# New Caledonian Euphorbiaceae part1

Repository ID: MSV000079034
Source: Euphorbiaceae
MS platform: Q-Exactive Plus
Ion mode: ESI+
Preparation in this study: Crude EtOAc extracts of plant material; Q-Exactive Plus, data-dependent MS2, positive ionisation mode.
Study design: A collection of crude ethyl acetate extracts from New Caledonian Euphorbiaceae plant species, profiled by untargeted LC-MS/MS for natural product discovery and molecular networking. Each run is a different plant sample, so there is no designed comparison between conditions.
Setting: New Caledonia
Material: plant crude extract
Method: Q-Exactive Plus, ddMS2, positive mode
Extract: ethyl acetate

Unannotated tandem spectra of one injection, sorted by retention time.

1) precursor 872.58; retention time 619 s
m/z 69.0704 | 0.025 / 81.0699 | 0.013 / 83.0855 | 0.014 / 95.0854 | 0.015 / 459.2178 | 0.127 / 460.2224 | 0.129 / 461.2313 | 0.065 / 462.2357 | 0.019 / 491.2426 | 0.021 / 492.2516 | 0.038 / 493.2552 | 0.022 / 505.2174 | 0.022 / 519.2385 | 0.048 / 520.2418 | 0.052 / 521.2495 | 0.015 / 532.2464 | 0.036 / 533.2548 | 1.000 / 534.2578 | 0.587 / 535.2623 | 0.065 / 560.2429 | 0.017 / 561.2499 | 0.020 / 564.2431 | 0.017 / 565.2867 | 0.025 / 575.2674 | 0.012 / 577.2467 | 0.014 / 578.2514 | 0.020 / 592.2678 | 0.291 / 593.2748 | 0.873 / 594.2788 | 0.492 / 595.2824 | 0.055.

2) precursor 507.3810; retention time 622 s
m/z 81.0703 | 0.082 / 93.0699 | 0.060 / 95.0855 | 0.093 / 102.0387 | 0.048 / 105.0705 | 0.049 / 107.0858 | 0.095 / 109.1013 | 0.053 / 121.1016 | 0.067 / 121.9608 | 0.045 / 161.1317 | 0.056 / 175.1097 | 0.077 / 474.3408 | 0.052 / 507.3824 | 1.000.

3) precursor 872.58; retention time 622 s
m/z 69.0704 | 0.020 / 97.1006 | 0.011 / 459.2176 | 0.137 / 460.2230 | 0.116 / 461.2293 | 0.067 / 462.2314 | 0.017 / 487.2482 | 0.013 / 491.2408 | 0.019 / 492.2508 | 0.042 / 493.2538 | 0.018 / 505.2189 | 0.023 / 506.2272 | 0.010 / 519.2389 | 0.059 / 520.2436 | 0.049 / 521.2482 | 0.018 / 532.2464 | 0.033 / 533.2546 | 1.000 / 534.2577 | 0.561 / 535.2602 | 0.063 / 547.2726 | 0.011 / 560.2412 | 0.015 / 561.2438 | 0.018 / 564.2402 | 0.011 / 565.2859 | 0.024 / 566.2871 | 0.019 / 575.2658 | 0.018 / 577.2473 | 0.026 / 578.2476 | 0.014 / 592.2677 | 0.302 / 593.2745 | 0.743 / 594.2784 | 0.389 / 595.2825 | 0.048.

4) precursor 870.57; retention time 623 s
m/z 69.0698 | 0.015 / 459.2179 | 0.162 / 460.2247 | 0.070 / 461.2323 | 0.031 / 487.2575 | 0.010 / 491.2446 | 0.022 / 492.2522 | 0.039 / 505.2201 | 0.023 / 517.2182 | 0.012 / 519.2387 | 0.085 / 520.2443 | 0.025 / 531.2398 | 0.048 / 532.2464 | 0.045 / 533.2553 | 1.000 / 534.2572 | 0.016 / 547.2719 | 0.013 / 560.2418 | 0.023 / 565.2823 | 0.024 / 575.2662 | 0.016 / 577.2455 | 0.029 / 591.2604 | 0.022 / 592.2684 | 0.356 / 593.2763 | 0.611.

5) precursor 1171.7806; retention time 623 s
m/z 459.2180 | 0.029 / 460.2223 | 0.019 / 492.2541 | 0.011 / 519.2378 | 0.031 / 520.2435 | 0.018 / 531.2402 | 0.015 / 532.2446 | 0.015 / 533.2545 | 0.516 / 534.2573 | 0.081 / 560.2408 | 0.014 / 591.2571 | 0.013 / 592.2676 | 0.444 / 593.2751 | 1.000 / 594.2784 | 0.145 / 871.5713 | 0.071 / 872.5743 | 0.022.

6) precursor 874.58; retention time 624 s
m/z 63.9257 | 0.047 / 69.0695 | 0.030 / 83.0850 | 0.020 / 459.2176 | 0.054 / 460.2207 | 0.159 / 461.2250 | 0.161 / 462.2327 | 0.072 / 463.2367 | 0.030 / 489.2558 | 0.016 / 492.2495 | 0.034 / 493.2528 | 0.040 / 494.2582 | 0.030 / 506.2198 | 0.021 / 507.2303 | 0.017 / 519.2354 | 0.032 / 520.2413 | 0.055 / 521.2440 | 0.054 / 522.2510 | 0.028 / 533.2536 | 0.348 / 534.2571 | 1.000 / 535.2603 | 0.989 / 536.2635 | 0.199 / 549.2751 | 0.016 / 561.2444 | 0.015 / 562.2452 | 0.022 / 566.2875 | 0.022 / 567.2826 | 0.025 / 576.2697 | 0.016 / 577.2618 | 0.019 / 578.2473 | 0.020 / 579.2488 | 0.028 / 592.2658 | 0.066 / 593.2717 | 0.403 / 594.2764 | 0.818 / 595.2806 | 0.715 / 596.2831 | 0.167.

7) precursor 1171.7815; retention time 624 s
m/z 459.2169 | 0.026 / 460.2237 | 0.024 / 492.2523 | 0.012 / 519.2383 | 0.022 / 520.2424 | 0.019 / 532.2394 | 0.011 / 533.2548 | 0.470 / 534.2576 | 0.216 / 535.2629 | 0.016 / 561.2491 | 0.014 / 592.2681 | 0.372 / 593.2750 | 1.000 / 594.2786 | 0.430 / 595.2812 | 0.043 / 871.5715 | 0.045 / 872.5734 | 0.040.

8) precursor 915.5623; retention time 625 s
m/z 69.0706 | 0.062 / 71.0862 | 0.029 / 83.0861 | 0.036 / 459.2183 | 0.074 / 475.2121 | 0.146 / 476.2170 | 0.109 / 477.2251 | 0.059 / 503.2489 | 0.065 / 507.2390 | 0.030 / 515.2442 | 0.030 / 521.2516 | 0.043 / 531.2395 | 0.360 / 532.2434 | 0.084 / 533.2573 | 0.084 / 535.2343 | 0.127 / 536.2356 | 0.039 / 539.2383 | 0.029 / 547.2355 | 0.035 / 548.2424 | 0.108 / 549.2500 | 1.000 / 550.2536 | 0.211 / 559.2350 | 0.040 / 563.2662 | 0.033 / 577.2448 | 0.634 / 578.2469 | 0.135 / 581.2733 | 0.046 / 591.2607 | 0.304 / 592.2655 | 0.091 / 607.2574 | 0.065 / 608.2624 | 0.262 / 609.2706 | 0.650 / 610.2722 | 0.149 / 636.2571 | 0.030 / 637.2659 | 0.261 / 638.2719 | 0.055 / 659.3567 | 0.031.

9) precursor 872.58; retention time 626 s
m/z 69.0703 | 0.023 / 83.0858 | 0.012 / 97.1013 | 0.011 / 459.2161 | 0.138 / 460.2220 | 0.109 / 461.2289 | 0.059 / 462.2344 | 0.017 / 473.2328 | 0.011 / 487.2503 | 0.012 / 491.2427 | 0.025 / 492.2498 | 0.036 / 493.2547 | 0.018 / 505.2158 | 0.022 / 506.2275 | 0.011 / 519.2372 | 0.056 / 520.2411 | 0.041 / 521.2463 | 0.015 / 532.2451 | 0.036 / 533.2535 | 1.000 / 534.2564 | 0.545 / 535.2595 | 0.057 / 547.2679 | 0.013 / 548.2745 | 0.013 / 560.2382 | 0.017 / 561.2424 | 0.019 / 564.2395 | 0.010 / 565.2856 | 0.026 / 566.2823 | 0.014 / 575.2626 | 0.016 / 577.2430 | 0.022 / 578.2482 | 0.011 / 592.2665 | 0.292 / 593.2733 | 0.730 / 594.2773 | 0.362 / 595.2800 | 0.036.

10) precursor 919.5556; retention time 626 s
m/z 420.2282 | 0.140 / 448.2592 | 0.129 / 452.2188 | 0.110 / 460.2231 | 0.128 / 475.2114 | 0.595 / 476.2107 | 0.290 / 477.2628 | 0.407 / 485.2306 | 0.115 / 491.2436 | 1.000 / 492.2496 | 0.247 / 503.2492 | 0.381 / 504.2568 | 0.191 / 505.2627 | 0.188 / 506.2712 | 0.184 / 507.2708 | 0.123 / 515.2459 | 0.154 / 518.2314 | 0.407 / 519.2819 | 0.501 / 521.2173 | 0.177 / 531.2391 | 0.246 / 535.2362 | 0.451 / 536.2300 | 0.150 / 547.2349 | 0.307 / 548.2393 | 0.231 / 549.2497 | 0.766 / 550.2535 | 0.219 / 563.2658 | 0.725 / 564.2685 | 0.174 / 579.2586 | 0.210 / 580.2526 | 0.153 / 581.2398 | 0.233 / 593.2377 | 0.112 / 607.2533 | 0.496 / 608.2627 | 0.813 / 609.2648 | 0.202 / 651.2728 | 0.134.

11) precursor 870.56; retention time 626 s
m/z 69.0697 | 0.016 / 459.2170 | 0.160 / 460.2239 | 0.064 / 461.2318 | 0.032 / 487.2547 | 0.012 / 491.2445 | 0.021 / 492.2516 | 0.037 / 505.2177 | 0.022 / 519.2377 | 0.074 / 520.2443 | 0.024 / 531.2388 | 0.045 / 532.2452 | 0.043 / 533.2542 | 1.000 / 534.2569 | 0.016 / 547.2694 | 0.011 / 560.2402 | 0.025 / 565.2812 | 0.023 / 575.2647 | 0.014 / 577.2444 | 0.028 / 591.2585 | 0.026 / 592.2672 | 0.356 / 593.2750 | 0.607.

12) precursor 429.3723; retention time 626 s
m/z 57.0705 | 0.167 / 67.0549 | 0.020 / 69.0704 | 0.053 / 71.0861 | 0.139 / 81.0702 | 0.053 / 83.0860 | 0.032 / 85.1015 | 0.080 / 95.0859 | 0.063 / 97.1013 | 0.024 / 109.1014 | 0.038 / 135.0806 | 0.018 / 137.0962 | 0.029 / 139.0754 | 0.024 / 149.0959 | 0.092 / 159.1162 | 0.020 / 163.1115 | 0.142 / 164.0830 | 0.115 / 165.0908 | 1.000 / 166.0940 | 0.062 / 173.0958 | 0.020 / 173.1324 | 0.026 / 175.1115 | 0.050 / 177.0907 | 0.125 / 177.1273 | 0.024 / 179.1059 | 0.020 / 187.1116 | 0.030 / 189.1268 | 0.018 / 191.1065 | 0.124 / 192.1097 | 0.022 / 201.1279 | 0.029 / 205.1221 | 0.131 / 215.1420 | 0.016 / 219.1378 | 0.044 / 233.1535 | 0.025 / 311.2925 | 0.022 / 415.1507 | 0.028.
